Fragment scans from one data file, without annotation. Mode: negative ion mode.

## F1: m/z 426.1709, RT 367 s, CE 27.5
99.926  79.4
115.921  100.0
116.929  21.9
144.923  24.0
381.173  35.6

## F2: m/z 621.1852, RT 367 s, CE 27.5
112.986  100.0
349.237  39.0

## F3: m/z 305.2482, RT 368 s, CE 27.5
68.963  61.5
305.249  100.0

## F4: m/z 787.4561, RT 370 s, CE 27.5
69.057  100.0

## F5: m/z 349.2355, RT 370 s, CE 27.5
69.010  4.3
281.248  100.0
349.236  15.4

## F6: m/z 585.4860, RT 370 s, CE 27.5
61.988  87.2
281.248  100.0

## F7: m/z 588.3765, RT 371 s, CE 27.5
69.012  53.2
112.986  100.0

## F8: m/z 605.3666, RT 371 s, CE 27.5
61.988  100.0
69.038  12.6

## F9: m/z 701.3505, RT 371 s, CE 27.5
68.959  6.3
115.921  100.0
158.975  59.0

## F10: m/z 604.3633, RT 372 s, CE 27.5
61.988  100.0
68.936  2.7
68.969  3.6
98.334  2.7

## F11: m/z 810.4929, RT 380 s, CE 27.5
68.941  100.0

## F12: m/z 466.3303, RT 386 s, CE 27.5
69.029  60.0
98.334  54.7
466.329  100.0

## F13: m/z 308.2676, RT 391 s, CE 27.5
104.954  14.1
308.268  100.0

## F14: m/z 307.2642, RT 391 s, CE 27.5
98.335  1.4
102.957  6.8
307.264  100.0

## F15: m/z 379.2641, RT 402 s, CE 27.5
379.264  100.0

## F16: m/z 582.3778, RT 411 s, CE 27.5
297.279  100.0

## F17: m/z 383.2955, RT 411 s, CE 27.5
68.974  59.3
383.296  100.0

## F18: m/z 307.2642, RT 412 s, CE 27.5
98.336  5.5
102.957  27.3
307.264  100.0

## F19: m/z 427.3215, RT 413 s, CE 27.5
112.986  54.3
427.321  100.0

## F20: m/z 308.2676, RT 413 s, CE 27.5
104.954  40.0
308.267  100.0

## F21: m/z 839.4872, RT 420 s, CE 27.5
68.964  100.0
68.981  89.6
69.025  78.9
301.217  78.8

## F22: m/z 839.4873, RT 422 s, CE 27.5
69.207  96.0
98.335  100.0
301.218  80.1

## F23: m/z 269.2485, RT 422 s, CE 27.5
269.212  100.0
269.248  97.3

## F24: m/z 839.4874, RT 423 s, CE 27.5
68.960  100.0
69.398  76.2

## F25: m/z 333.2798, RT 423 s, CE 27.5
61.988  60.5
129.976  100.0
333.280  92.9

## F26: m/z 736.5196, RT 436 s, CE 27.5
69.063  100.0
69.398  73.9
98.335  87.1

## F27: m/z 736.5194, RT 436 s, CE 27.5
69.038  100.0
98.334  98.3

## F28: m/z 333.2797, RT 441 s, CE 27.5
61.988  45.7
129.976  68.2
333.280  100.0

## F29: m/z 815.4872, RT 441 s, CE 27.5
69.205  100.0
277.217  86.8

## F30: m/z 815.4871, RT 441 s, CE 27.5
68.954  100.0
277.217  60.0

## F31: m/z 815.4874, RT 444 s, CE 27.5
69.090  96.0
98.335  87.1
277.217  100.0

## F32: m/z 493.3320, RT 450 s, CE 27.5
98.334  50.9
493.331  100.0

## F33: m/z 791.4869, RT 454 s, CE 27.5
68.988  93.2
279.232  100.0

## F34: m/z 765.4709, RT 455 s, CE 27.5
69.126  100.0

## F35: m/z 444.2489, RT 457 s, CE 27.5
104.954  8.7
359.153  18.7
360.155  100.0
428.218  44.2

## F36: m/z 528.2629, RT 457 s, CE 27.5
119.947  100.0

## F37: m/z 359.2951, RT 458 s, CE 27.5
359.153  88.0
359.295  100.0

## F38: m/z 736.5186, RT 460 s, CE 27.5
69.090  100.0

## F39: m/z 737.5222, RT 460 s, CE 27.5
69.055  100.0

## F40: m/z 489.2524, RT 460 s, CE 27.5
98.337  59.4
359.153  100.0
